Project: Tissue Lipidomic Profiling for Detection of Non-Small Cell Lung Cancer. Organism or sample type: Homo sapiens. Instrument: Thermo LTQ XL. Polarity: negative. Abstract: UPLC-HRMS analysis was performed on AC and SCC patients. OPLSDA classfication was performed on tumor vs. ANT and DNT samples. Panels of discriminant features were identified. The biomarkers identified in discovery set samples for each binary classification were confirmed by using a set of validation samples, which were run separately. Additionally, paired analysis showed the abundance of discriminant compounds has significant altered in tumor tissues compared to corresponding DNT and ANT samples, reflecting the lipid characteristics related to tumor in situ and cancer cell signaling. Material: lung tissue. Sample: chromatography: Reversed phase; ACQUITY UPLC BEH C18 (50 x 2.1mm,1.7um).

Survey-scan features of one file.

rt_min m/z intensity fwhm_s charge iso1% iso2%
14.93 212.849 6.1e4 9 - - -
14.93 178.858 5.9e4 8 - - -
14.93 176.858 4.6e4 9 - - -
14.93 735.477 3.3e4 18 - - -
14.93 768.708 2.9e4 7 - - -
14.95 1013.777 1.8e5 8 1 72 -
14.95 1039.793 1.0e5 10 1 75 30
14.95 987.760 4.8e4 12 - - -
14.97 1016.804 6.2e4 12 1 80 -
14.99 724.679 7.6e4 20 1 51 -
14.99 710.470 2.9e4 13 2 86 -
14.99 735.980 2.8e4 15 - - -
15.01 723.476 3.4e5 10 2 91 -
15.01 209.009 4.0e4 28 - - -
15.01 966.789 3.8e4 13 1 61 -
15.03 940.772 3.0e4 12 - - -
15.07 238.891 7.9e4 52 - - -
15.07 736.485 6.5e4 18 2 82 -
15.07 820.739 4.1e4 9 - - -
15.07 239.059 2.6e4 30 - - -
15.09 176.993 5.2e4 60 - - -
15.11 1131.840 4.7e4 11 1 83 -
15.11 750.697 2.4e4 7 - - -
15.13 1013.827 4.8e4 11 1 64 -
15.17 204.988 4.1e4 47 - - -
15.19 390.869 3.3e4 52 - - -
15.22 1115.848 7.1e4 11 1 78 -
15.24 848.770 9.2e4 9 1 53 -
15.24 822.754 8.0e4 9 1 56 -
15.24 161.993 3.9e4 130 - - -
15.26 194.010 2.8e4 60 - - -
15.26 424.329 2.6e4 74 - - -
15.26 1010.817 2.6e4 12 1 70 -
15.30 231.999 2.9e4 110 - - -
15.32 1103.848 3.2e4 10 1 69 -
15.36 141.019 3.0e4 39 - - -
15.38 1133.859 5.6e4 11 1 83 38
15.40 1009.867 3.0e4 16 1 87 -
15.42 724.987 1.7e5 10 - - -
15.42 737.493 1.0e5 11 2 88 -
15.42 1165.362 3.1e4 5 - - -
15.42 684.606 3.0e4 9 - - -
15.44 191.019 5.8e4 49 - - -
15.44 711.477 2.7e4 12 - - -
15.46 1117.864 1.4e5 9 1 74 -
15.46 299.258 2.5e4 47 - - -
15.48 1091.847 4.7e4 13 1 70 -
15.52 226.829 2.9e4 7 - - -
15.54 204.999 5.7e4 72 - - -
15.54 1093.906 2.6e4 11 - - -
15.56 850.785 4.0e4 7 - - -
15.60 134.893 3.5e5 11 - - -
15.60 223.010 4.8e4 78 - - -
15.60 496.129 3.0e4 24 - - -
15.60 229.915 2.4e4 52 - - -
15.62 723.476 3.9e5 10 2 91 -
15.62 725.492 2.6e5 10 2 86 -
15.62 738.501 1.6e5 10 2 82 -
15.62 737.493 1.2e5 10 - - -
15.62 736.485 1.0e5 10 2 69 -
15.62 146.044 5.9e4 17 - - -
15.62 1131.882 5.1e4 12 1 78 -
15.62 1105.864 4.9e4 11 1 67 -
15.62 311.168 4.8e4 16 - - -
15.62 885.549 4.3e4 18 - - -
15.62 230.031 4.2e4 66 - - -
15.62 243.179 4.0e4 20 - - -
15.62 1135.871 3.8e4 8 1 97 -
15.62 751.507 3.7e4 8 2 70 -
15.62 710.470 2.6e4 11 - - -
15.62 766.538 2.4e4 19 - - -
15.64 231.931 5.3e5 30 - - -
15.64 126.903 3.8e5 44 - - -
15.64 139.006 3.8e5 11 - - -
15.64 187.941 3.3e5 31 - - -
15.64 468.135 2.5e5 18 1 22 -
15.64 308.098 1.2e5 17 1 17 -
15.64 470.151 9.8e4 13 - - -
15.64 133.013 6.8e4 16 - - -
15.64 325.184 5.7e4 17 - - -
15.64 339.199 5.6e4 16 - - -
15.64 306.083 5.1e4 16 - - -
15.64 712.485 4.7e4 12 - - -
15.64 187.025 3.9e4 133 - - -
15.64 188.941 3.8e4 22 - - -
15.64 228.015 3.8e4 86 - - -
15.64 1092.902 3.4e4 18 - - -
15.64 1164.861 3.4e4 13 2 77 -
15.64 735.477 3.1e4 6 2 99 -
15.64 996.836 2.9e4 5 - - -
15.64 139.997 2.8e4 49 - - -
15.64 671.213 2.8e4 13 - - -
15.64 184.060 2.7e4 50 - - -
15.64 201.076 2.6e4 62 - - -
15.64 1082.873 2.6e4 10 - - -
15.64 215.091 2.5e4 48 - - -
15.64 146.897 2.5e4 12 - - -
15.66 136.998 2.1e5 67 - - -
15.66 288.072 1.8e5 16 1 12 -
15.66 265.147 1.5e5 23 - - -
15.66 232.930 5.9e4 18 - - -
15.66 169.833 4.2e4 32 - - -
15.66 167.835 4.2e4 18 - - -
15.66 194.020 3.7e4 48 - - -
15.66 309.173 3.7e4 31 - - -
15.66 298.069 3.1e4 35 - - -
15.66 711.475 2.8e4 7 - - -
15.68 1119.878 1.6e5 8 1 71 22
15.68 124.006 6.4e4 14 - - -
15.68 204.004 5.4e4 87 - - -
15.68 168.004 3.9e4 32 - - -
15.68 229.936 2.9e4 19 - - -
15.68 740.007 2.8e4 10 - - -
15.68 161.884 2.6e4 12 - - -
15.70 152.009 6.7e4 49 - - -
15.70 1095.912 4.4e4 17 1 58 -
15.70 1094.864 3.8e4 5 - - -
15.70 206.020 3.6e4 44 - - -
15.70 1093.858 3.4e4 10 - - -
15.70 231.015 3.1e4 99 - - -
15.70 229.144 2.9e4 59 - - -
15.70 244.082 2.8e4 35 - - -
15.70 180.004 2.5e4 64 - - -
15.72 237.026 5.9e4 38 - - -
15.72 165.018 5.0e4 33 - - -
15.72 183.999 5.0e4 19 - - -
15.72 135.969 4.6e4 65 - - -
15.72 132.029 3.9e4 17 - - -
15.72 350.145 3.8e4 12 - - -
15.72 713.492 3.1e4 13 - - -
15.72 189.888 2.9e4 42 - - -
15.74 469.020 3.5e4 25 - - -
15.74 221.031 2.4e4 25 - - -
15.76 139.006 3.4e5 28 1 7 8
15.76 179.856 3.2e4 26 - - -
15.76 166.014 2.7e4 24 - - -
15.76 245.067 2.5e4 92 - - -
15.78 197.807 4.4e5 31 - - -
15.78 195.810 3.5e5 29 - - -
15.78 199.804 2.1e5 30 - - -
15.78 180.858 1.3e5 38 - - -
15.78 164.993 1.1e5 76 - - -
15.78 179.859 5.9e4 26 - - -
15.78 176.858 5.8e4 37 - - -
15.78 208.848 4.9e4 38 - - -
15.78 201.801 4.6e4 29 - - -
15.78 167.008 3.6e4 54 - - -
15.80 136.890 1.5e5 40 - - -
15.82 134.893 4.6e5 33 - - -
15.82 178.858 9.6e4 33 - - -
15.82 209.849 6.0e4 31 - - -
15.82 206.850 5.8e4 34 - - -
15.82 1094.917 4.5e4 12 - - -
15.82 1084.885 4.2e4 13 1 85 -
15.82 132.899 2.8e4 30 - - -
15.82 1110.904 2.6e4 13 1 107 -
15.84 210.848 6.4e4 29 - - -
15.86 177.859 1.0e5 31 - - -
15.86 174.860 9.4e4 31 - - -
15.86 150.888 4.1e4 50 - - -
15.86 214.845 3.4e4 35 - - -
15.86 180.855 2.8e4 23 - - -
15.88 212.849 9.6e4 40 - - -
15.88 182.860 5.4e4 37 - - -
15.88 182.855 4.9e4 29 - - -
15.88 214.850 4.2e4 36 - - -
15.88 260.771 3.9e4 30 - - -
15.90 135.893 6.0e4 36 - - -
15.90 211.849 3.5e4 30 - - -
15.90 255.929 3.3e4 53 - - -
15.92 181.856 2.6e4 14 - - -
15.94 162.838 9.2e4 34 - - -
15.94 138.018 8.1e4 410 - - -
15.94 211.882 4.9e4 27 - - -
15.94 134.863 3.6e4 35 - - -
15.94 194.056 2.8e4 22 - - -
15.96 377.085 3.0e5 34 1 15 33
15.96 217.047 1.5e5 35 - - -
15.96 299.918 1.5e5 49 - - -
15.96 257.818 1.4e5 31 - - -
15.96 404.104 9.4e4 35 - - -
15.96 190.887 8.1e4 15 - - -
15.96 159.892 7.8e4 14 - - -
15.96 158.977 6.6e4 50 - - -
15.96 132.866 5.8e4 41 - - -
15.96 187.888 4.9e4 14 - - -
15.96 219.844 4.8e4 30 - - -
15.96 737.994 4.3e4 10 - - -
15.96 192.889 3.8e4 18 - - -
15.96 202.035 3.2e4 38 - - -
15.96 186.887 3.0e4 17 - - -
15.96 221.841 2.9e4 34 - - -
15.96 161.884 2.6e4 17 - - -
15.96 127.997 2.5e4 66 - - -
15.98 146.964 3.2e5 19 - - -
15.98 174.827 2.6e5 17 - - -
15.98 341.108 1.3e5 11 - - -
15.98 255.821 1.3e5 34 - - -
15.98 160.841 1.2e5 30 - - -
15.98 306.937 9.3e4 50 - - -
